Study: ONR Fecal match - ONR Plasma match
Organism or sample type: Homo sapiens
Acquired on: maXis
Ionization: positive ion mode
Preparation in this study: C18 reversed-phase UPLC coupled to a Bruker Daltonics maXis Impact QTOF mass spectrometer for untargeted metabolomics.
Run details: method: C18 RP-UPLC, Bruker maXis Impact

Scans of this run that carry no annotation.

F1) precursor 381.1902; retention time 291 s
strong (>30%): 379.1744 379.2103 381.1908
medium (5-30%): 95.0865 105.0690 107.0856 121.1002 123.0808 125.0957 131.0864 133.1023 137.0966 145.1016 149.0963 151.0764 159.1184 265.1426 321.1680 335.2195 361.1981 363.1781 365.1943

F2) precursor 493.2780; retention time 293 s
strong (>30%): 491.2625 493.2792
medium (5-30%): 165.0912 475.2667
weak (<5%): 125.0968 149.0956 153.0905 245.1407 251.1265 435.2366 473.2521 490.2479

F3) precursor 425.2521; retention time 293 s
strong (>30%): 423.2362 425.2517
medium (5-30%): 123.0429 125.0588 125.0952 135.0828 167.0711 267.1224 351.2173 422.2206 422.2647
weak (<5%): 93.0697 107.0863 111.0812 119.0853 123.0808 139.0753 165.0919 197.0836 307.1533

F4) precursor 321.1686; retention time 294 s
strong (>30%): 203.0684 321.1682
medium (5-30%): 111.0814 121.0677 135.0822 145.1023 151.0747 163.0745 166.0861 204.0735 245.0789 261.1096 306.2072 319.1522 319.1917
weak (<5%): 119.0848 123.0817 131.0851 148.1153 151.1106 161.0940 305.1740

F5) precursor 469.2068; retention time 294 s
strong (>30%): 467.2634 469.2064
medium (5-30%): 151.0755 165.0907 251.1260 265.1418 267.1207 351.1785 409.2195 449.2520 466.2530
weak (<5%): 121.1026 135.0801 209.1188 223.0949 225.0756 285.1301 325.1654 407.2426 450.2563 451.2289 466.2101

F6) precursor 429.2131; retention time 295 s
strong (>30%): 427.1947
medium (5-30%): 93.0694 95.0842 97.1008 107.0867 123.0810 125.0967 135.0821 139.0760 141.0906 163.1114 171.1040 183.0634 189.1105 197.0801 211.0956 227.1300 253.1051 267.1214 426.2560 427.2702
weak (<5%): 167.0704

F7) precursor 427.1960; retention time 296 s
strong (>30%): 427.1947
medium (5-30%): 125.0969 183.0629 209.0792 211.0945 245.1404 351.2159 424.2387 425.2188 425.2495
weak (<5%): 109.0654 111.0802 123.0809 125.0604 141.0910 149.0960 151.0752 153.0916 183.1021 239.0901 253.1069 267.1219

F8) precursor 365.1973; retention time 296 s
strong (>30%): 363.1794 363.2148 365.1952
medium (5-30%): 95.0873 107.0854 121.0662 121.1010 123.0447 135.0806 137.0604 145.1018 147.1177 148.0762 163.0759 166.0860 167.0724 183.1014 195.1001 205.1231 209.1161 249.1536 349.2017

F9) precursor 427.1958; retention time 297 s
strong (>30%): 427.1954
medium (5-30%): 209.0795 351.2168 425.2166 425.2503
weak (<5%): 109.1018 123.0805 125.0611 125.0976 135.0812 137.0601 145.1040 151.0757 183.0634 205.1223 210.0823 217.1460 231.0574 265.1045 267.1199 424.2048 424.2400

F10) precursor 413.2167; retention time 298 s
strong (>30%): 413.2161
medium (5-30%): 121.1009 125.0594 125.0973 133.1027 183.1012 197.0800 203.1284 209.1168 211.0955 217.1415 253.1044 410.2591 411.1990 411.2346 411.2717
weak (<5%): 105.0699 127.1117 137.0960 149.0994 165.0924 225.1110

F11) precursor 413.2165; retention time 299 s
strong (>30%): 413.2160
medium (5-30%): 99.0441 107.0865 123.0817 125.0970 135.0812 149.0955 153.0927 167.0708 197.0784 203.1261 209.1185 211.0930 225.1112 227.1304 410.2585 411.2346 411.2732
weak (<5%): 93.0701 109.0652 133.1022 207.1390

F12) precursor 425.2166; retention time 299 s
strong (>30%): 423.2025 423.2349 425.2160
medium (5-30%): 107.0865 123.0431 125.0964 209.0787 351.2151 422.2246 422.2551
weak (<5%): 109.0649 111.0813 123.0807 149.0964 151.0751 191.1073 227.1273 245.0711 349.2007 377.1971 405.2241 409.2198

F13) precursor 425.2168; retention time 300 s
strong (>30%): 423.2013 423.2376 425.2159
medium (5-30%): 107.0849 123.0426 123.0808 125.0970 133.1017 135.0807 149.0974 165.0904 177.0917 179.1088 209.0786 301.1909 349.2014 351.2153 352.2176 405.2226 407.2459 422.2266 422.2607

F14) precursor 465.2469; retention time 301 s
strong (>30%): 463.2340 463.2672 465.2480
medium (5-30%): 123.0423 165.0904 207.0997 251.1273 265.1419 291.1596 307.1568 349.1641 349.1958 363.1801 407.2027 407.2427 445.2250 447.2392 449.2531 462.2574
weak (<5%): 179.1051 293.1370 351.1775

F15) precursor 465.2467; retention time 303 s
strong (>30%): 251.1266 463.2335 463.2670 465.2492
medium (5-30%): 124.0863 125.0953 133.1010 151.0726 167.0691 174.0558 207.1007 209.1158 249.1113 265.1408 293.1376 307.0848 349.1646 445.2455 447.2321 449.2520 462.2204 462.2529

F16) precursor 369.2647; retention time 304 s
strong (>30%): 367.2105
medium (5-30%): 151.1124 307.1871 349.1975
weak (<5%): 93.0707 95.0860 107.0857 229.1450

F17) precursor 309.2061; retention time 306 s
strong (>30%): 307.1890 309.2050
medium (5-30%): 81.0703 107.0851 137.0976 145.1032 163.1133
weak (<5%): 95.0496 105.0701 109.1018 121.1009 123.0784 131.0847 133.0653 133.1002 151.0753 151.1120 165.0934 193.1221 225.0909 262.2159 290.2104

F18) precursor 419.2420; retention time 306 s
strong (>30%): 419.2420
medium (5-30%): 149.0981 335.1852 417.1932 417.2262
weak (<5%): 93.0695 95.0858 107.0862 121.1017 125.0963 147.0806 153.0925 155.1070 167.0704 181.0493 191.1078 227.1289 286.1313 303.1227 305.1387 401.2313 403.2155

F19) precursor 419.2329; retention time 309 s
strong (>30%): 83.0862 97.1013 111.0808 125.0966 157.0864 171.1022 189.1137 213.1134 227.1290 231.1235 245.1391
medium (5-30%): 107.0854 139.0761 153.0916 175.0968 214.1156 228.1314 246.1447 335.1857 383.2077 401.2206 417.2254

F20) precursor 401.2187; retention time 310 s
strong (>30%): 83.0856 97.1013 107.0852 111.0813 125.0956 151.0761 153.0902 157.0861 171.1053 213.1143 227.1287
medium (5-30%): 93.0696 95.0882 109.1010 123.0818 127.1115 133.1018 135.0808 137.0971 175.1004 193.1221 214.1600

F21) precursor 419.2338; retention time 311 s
strong (>30%): 125.0966 157.0867 171.1024 213.1132 227.1291 231.1234 245.1395 401.2184
medium (5-30%): 83.0862 97.1017 111.0809 139.0760 153.0918 175.0978 189.1126 214.1167 228.1319 232.1283 246.1428 335.1853 383.2093 417.2254

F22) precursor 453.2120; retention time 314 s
strong (>30%): 451.2686 453.2120
medium (5-30%): 209.0797 251.1263 291.1606 309.1690 335.1847 433.2565 450.2568
weak (<5%): 235.0942

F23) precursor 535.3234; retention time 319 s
strong (>30%): 533.2784 533.3080 535.3234
medium (5-30%): 419.2072 419.2388 517.3133
weak (<5%): 125.0971 133.1016 249.1481 251.1259 333.1720 335.1873 349.1996 379.2088 393.1917 417.2263 435.2399 477.2476 515.2682 519.3000 519.3312 532.3060

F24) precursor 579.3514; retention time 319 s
strong (>30%): 577.3361 579.3513
medium (5-30%): 463.2706 465.2894 521.3072 523.3240 576.3278
weak (<5%): 125.0967 267.1578 335.1854 337.1999 437.2494 461.2527 519.2932 563.3579

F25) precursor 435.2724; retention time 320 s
strong (>30%): 433.2233 433.2558 435.2726
medium (5-30%): 417.2623
weak (<5%): 123.0810 133.1013 137.0967 145.1012 195.1008 235.0959 249.1483 251.1260 291.1942 293.1373 321.1666 335.1514 335.1852 347.2193 415.2506 418.2636 432.2496

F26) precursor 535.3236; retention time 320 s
strong (>30%): 533.2810 533.3085 535.3243
medium (5-30%): 419.2063 419.2462 517.3157
weak (<5%): 125.0974 151.1135 249.1470 319.1515 335.1861 377.1962 379.2093 393.1965 417.2275 420.2463 475.2706 477.2512 477.2845 519.3183 532.2710 532.2968

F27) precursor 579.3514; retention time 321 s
strong (>30%): 577.3364 579.3511
medium (5-30%): 463.2699 465.2869 521.3115 523.3269 576.3242
weak (<5%): 267.1580 337.2013 437.2520 519.2934 563.3601

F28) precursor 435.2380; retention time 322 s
strong (>30%): 125.0967 171.1025 189.1131 227.1285 245.1396 433.2229 433.2571 435.2376
medium (5-30%): 97.1016 107.0857 126.1005 135.0812 143.1068 153.0914 172.1053 228.1321 235.1338 246.1432 293.1385 397.2231 415.2349 417.2623

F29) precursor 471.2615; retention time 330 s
strong (>30%): 123.0807 125.0970 171.1026 227.1293 457.2572 468.2250 468.2639 468.3022 469.2418 469.2785
medium (5-30%): 95.0862 97.1015 109.1012 111.0449 133.1010 135.0817 151.0741 163.1130 181.1246 209.1193 245.0710 335.1859

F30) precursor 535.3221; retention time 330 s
strong (>30%): 533.3085 535.3237
medium (5-30%): 177.0553 309.1676 379.2114 419.2084 517.3163
weak (<5%): 125.0970 137.0602 145.0286 291.1563 319.1537 321.1706 335.1856 377.1932 393.2236 417.2268 419.2418 477.2543 477.2805 515.3099 517.2812

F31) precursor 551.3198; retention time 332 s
strong (>30%): 549.3055 549.3725 551.3196
medium (5-30%): 125.0971 151.0747 165.0892 171.1025 191.1060 245.1413 290.2125 291.1571 308.2242 333.1686 335.1844 349.2003 382.2623 433.2212 435.2343 531.2905 533.3080 548.2992 548.3522

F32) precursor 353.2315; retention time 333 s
strong (>30%): 351.2157 353.2317
medium (5-30%): 351.1804
weak (<5%): 93.0709 95.0873 105.0701 109.0651 119.0862 121.1005 125.0969 133.1016 137.0968 149.0962 153.0922 159.1190 163.1138 165.0914 179.1059 195.0997 229.0780 247.0901 251.1263

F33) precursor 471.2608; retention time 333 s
strong (>30%): 97.1017 111.0446 125.0967 153.1279 163.1128 171.1024 181.1220 191.1080 209.1197 227.1288 468.2268 468.2678 469.2434 469.2810
medium (5-30%): 109.1021 121.1030 123.0797 135.1179 137.0956 149.0973 189.1142 335.1855

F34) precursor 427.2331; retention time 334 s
strong (>30%): 427.2320
medium (5-30%): 107.0869 125.0973 227.1286 425.2175 425.2507
weak (<5%): 109.1008 119.0856 121.1006 123.0808 133.1027 149.0964 151.0758 151.1120 153.0906 163.1130 165.0916 171.1035 205.0520 411.2422 424.2365 424.2801

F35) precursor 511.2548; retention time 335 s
strong (>30%): 509.2733 509.3086 511.2542
medium (5-30%): 107.0863 123.0831 125.0977 131.0850 133.1006 135.0813 149.0981 151.0745 155.1054 161.0955 163.1118 165.0933 167.1068 193.1221 209.1173 285.1338 435.2697 491.2591 508.2958

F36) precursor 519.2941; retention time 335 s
strong (>30%): 517.2794 519.2958
weak (<5%): 123.0447 125.0977 163.1124 165.0898 167.1080 177.0921 227.1290 275.1294 279.1581 319.1530 335.1860 349.2000 363.1791 363.2184 403.2097 463.1946 475.2686 499.2737 501.2893 516.2806

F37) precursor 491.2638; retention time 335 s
strong (>30%): 489.2485 489.2792 491.2636
medium (5-30%): 125.0964 153.0912 163.1135 171.1017 189.1132 191.1084 227.1288 245.1417 251.1278 333.1731 335.1850 473.2472
weak (<5%): 133.1017 149.0956 165.0930 181.1231 209.1171 293.1365 475.2654

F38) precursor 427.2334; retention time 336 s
strong (>30%): 425.2536 427.2315
medium (5-30%): 93.0702 95.0866 97.1007 107.0856 109.1018 119.0862 121.1016 123.0827 125.0961 133.1024 137.0967 153.0911 167.1085 171.1025 209.1177 227.1291 241.1466 249.1451 411.2402 424.2408

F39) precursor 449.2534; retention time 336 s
strong (>30%): 447.2373 447.2746 449.2533
medium (5-30%): 121.1020 125.0965 137.0954 139.1123 171.1024 185.1197 191.1050 193.1201 203.1276 209.0789 227.1303 241.1461 245.1403 249.1489 259.1549 333.2055 351.2160 433.2591
weak (<5%): 431.2423

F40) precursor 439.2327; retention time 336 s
strong (>30%): 436.2778 437.2540 439.2318
medium (5-30%): 81.0706 133.1007 153.0926 159.1160 195.1015 249.1471 419.2404 436.2406
weak (<5%): 109.1015 123.0825 125.0957 135.0811 137.0980 147.1165 149.0970 151.1112 163.1107 165.0933 211.0968

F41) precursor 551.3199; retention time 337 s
strong (>30%): 549.3038 549.3719 551.3202
medium (5-30%): 125.0966 149.0965 165.0899 227.1295 251.1273 290.2136 291.2162 335.1845 349.1997 382.2613 407.2028 409.2213 433.2208 491.2638 493.2793 533.3113 534.3416 548.2982 548.3653

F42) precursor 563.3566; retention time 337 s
strong (>30%): 561.3406 563.3564
weak (<5%): 245.1407 249.1466 251.1269 293.1730 307.1561 351.2153 447.2764 449.2871 560.3315

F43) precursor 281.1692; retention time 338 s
strong (>30%): 197.0608 211.0768
medium (5-30%): 153.0710 165.0712 179.0854 181.0665 183.0814 193.0651 195.0805 197.0952 198.0626 199.0750 201.0467 207.0815 210.0690 212.0787 221.0949 225.0909 226.0950 239.1079 279.0966 281.1698

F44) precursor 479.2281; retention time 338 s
strong (>30%): 477.2815 479.2280
medium (5-30%): 476.2735 477.2546
weak (<5%): 107.0875 123.0426 125.0597 125.0975 133.1022 145.1016 149.0973 151.0749 153.0907 163.1124 167.1082 177.0935 191.1058 235.0966 249.1088 251.1289 419.2477 459.2354

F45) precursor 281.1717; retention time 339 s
strong (>30%): 211.0763
medium (5-30%): 91.0562 105.0709 107.0498 109.0291 117.0705 123.0435 129.0716 131.0501 131.0862 133.0652 147.0815 155.0856 165.0699 183.0811 193.1006 197.0601 199.0753 212.0785 213.0918 225.0921 239.1086

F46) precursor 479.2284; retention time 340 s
strong (>30%): 477.2503 477.2816 479.2276
medium (5-30%): 123.0436 476.2717
weak (<5%): 107.0867 123.0807 125.0962 137.0601 145.1036 147.1165 149.0971 153.0926 163.1124 165.0911 209.0808 209.1186 249.1104 249.1495 305.1375 335.1865 459.2749

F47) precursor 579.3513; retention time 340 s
strong (>30%): 577.3362 579.3521
medium (5-30%): 363.2167 379.2111 437.2518 463.2683 519.2950 521.3106 576.3212
weak (<5%): 335.1849 421.2564 435.2366 461.2537

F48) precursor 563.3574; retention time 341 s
strong (>30%): 561.3417 563.3571
medium (5-30%): 251.1280 447.2697
weak (<5%): 125.0977 227.1283 265.1416 335.1840 363.2157 421.2541 505.3159 560.3270

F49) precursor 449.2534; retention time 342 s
strong (>30%): 125.0962 139.1120 171.1024 185.1183 227.1294 241.1448 245.1399 259.1542 429.2494 447.2400 447.2729 449.2536
medium (5-30%): 97.1017 107.0866 121.1023 189.1126 193.1213 203.1293 242.1483 351.2172 411.2374 433.2609

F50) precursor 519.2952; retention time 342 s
strong (>30%): 517.2805 517.3083 519.2953
weak (<5%): 119.0861 123.0434 125.0965 135.0799 153.0927 155.1074 179.1069 293.1767 307.1540 361.1999 363.1801 363.2184 377.1930 403.2101 501.2866 501.3249 503.2727 503.3320 516.2956

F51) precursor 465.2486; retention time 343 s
strong (>30%): 463.2697 465.2492
medium (5-30%): 249.1094 405.2304 462.2593
weak (<5%): 107.0874 123.0806 125.0977 135.0817 147.1172 149.0980 153.0924 161.0973 163.1130 165.0937 171.1146 305.1353 349.2018 351.2135 403.2124 407.2390 447.2691

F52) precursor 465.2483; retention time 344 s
strong (>30%): 463.2682 465.2492
medium (5-30%): 249.1099 405.2266 462.2586
weak (<5%): 97.0663 111.0808 123.0812 125.0975 133.1017 139.0750 145.1021 149.0972 163.1122 165.0908 191.1093 193.1224 265.1435 349.1985 351.2200 403.2105 447.2331

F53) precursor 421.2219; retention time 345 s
strong (>30%): 419.2434
medium (5-30%): 233.1162 421.2242
weak (<5%): 418.2664

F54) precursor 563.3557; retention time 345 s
strong (>30%): 561.3411 563.3572
medium (5-30%): 251.1270 560.3300
weak (<5%): 125.0955 335.1846 363.2158 421.2572 447.2744 505.3174

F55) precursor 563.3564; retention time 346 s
strong (>30%): 561.3411 563.3575
medium (5-30%): 251.1267 560.3321
weak (<5%): 125.0959 177.0566 363.2178 421.2577 445.2605 447.2723 449.2856

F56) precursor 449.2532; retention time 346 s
strong (>30%): 447.2411 447.2723 449.2538
medium (5-30%): 125.0974 147.0813 191.1060 193.1212 249.1484 261.1474 293.1725 333.2039 335.1857 433.2560 446.2288
weak (<5%): 123.0433 145.1010 149.0965 163.0740 251.1267 307.1530 309.1670 446.2570

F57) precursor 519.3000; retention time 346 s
strong (>30%): 517.2820 517.3107 519.2991
medium (5-30%): 125.0970 333.1691 363.2170
weak (<5%): 125.0603 133.1015 147.1169 153.0915 163.0735 163.1123 171.1045 245.1405 249.1486 305.1386 335.1827 377.1971 461.2507 501.3170 516.2595 516.3073

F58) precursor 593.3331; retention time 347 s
strong (>30%): 591.3198 593.3302
medium (5-30%): 125.0968 165.0926 171.1031 193.1211 227.1287 245.1392 335.1838 377.1961 379.2127 380.2164 419.2422 421.2224 435.2358 437.2519 451.2314 477.2461 479.2578 535.2911 577.3384 590.3110

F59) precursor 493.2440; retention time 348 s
strong (>30%): 249.1110 493.2432
medium (5-30%): 125.0966 245.1402 250.1156 305.1379 491.2640
weak (<5%): 107.0865 119.0871 125.0611 133.1013 153.0920 163.1121 171.1007 193.1237 249.1475 267.1221 306.1396 335.1846 490.2527 490.2887

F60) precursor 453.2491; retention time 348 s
strong (>30%): 451.2680 453.2483
medium (5-30%): 107.0860 125.0974 135.1172 163.1119 209.1170 211.0933 227.1292 265.1422 267.1205 391.2473 433.2591 450.2577
weak (<5%): 95.0860 109.0637 133.1020 171.1049 181.1228 245.1404 291.1563 335.1838

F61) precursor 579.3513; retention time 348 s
strong (>30%): 577.3361 579.3522
medium (5-30%): 363.2181 379.2131 409.1863 437.2564 461.2537 463.2668 519.2963 521.3123 576.3263
weak (<5%): 435.2391 464.2747 561.3389

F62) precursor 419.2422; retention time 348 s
strong (>30%): 419.2429
medium (5-30%): 417.2285 417.2615
weak (<5%): 79.0543 109.1027 125.0601 125.0961 133.1010 135.0807 149.0959 151.0753 153.0914 163.1155 171.1042 227.1281 233.1164 245.1410 265.1417 319.1551 399.2442 401.2321 401.2639

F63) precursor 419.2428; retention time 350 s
strong (>30%): 419.2431
medium (5-30%): 417.2270
weak (<5%): 83.0872 109.1014 121.1006 125.0955 145.1038 149.0954 151.0774 153.0898 155.1069 163.0766 163.1125 165.0906 171.1036 179.1073 227.1256 249.1101 265.1440 319.1522 417.2625
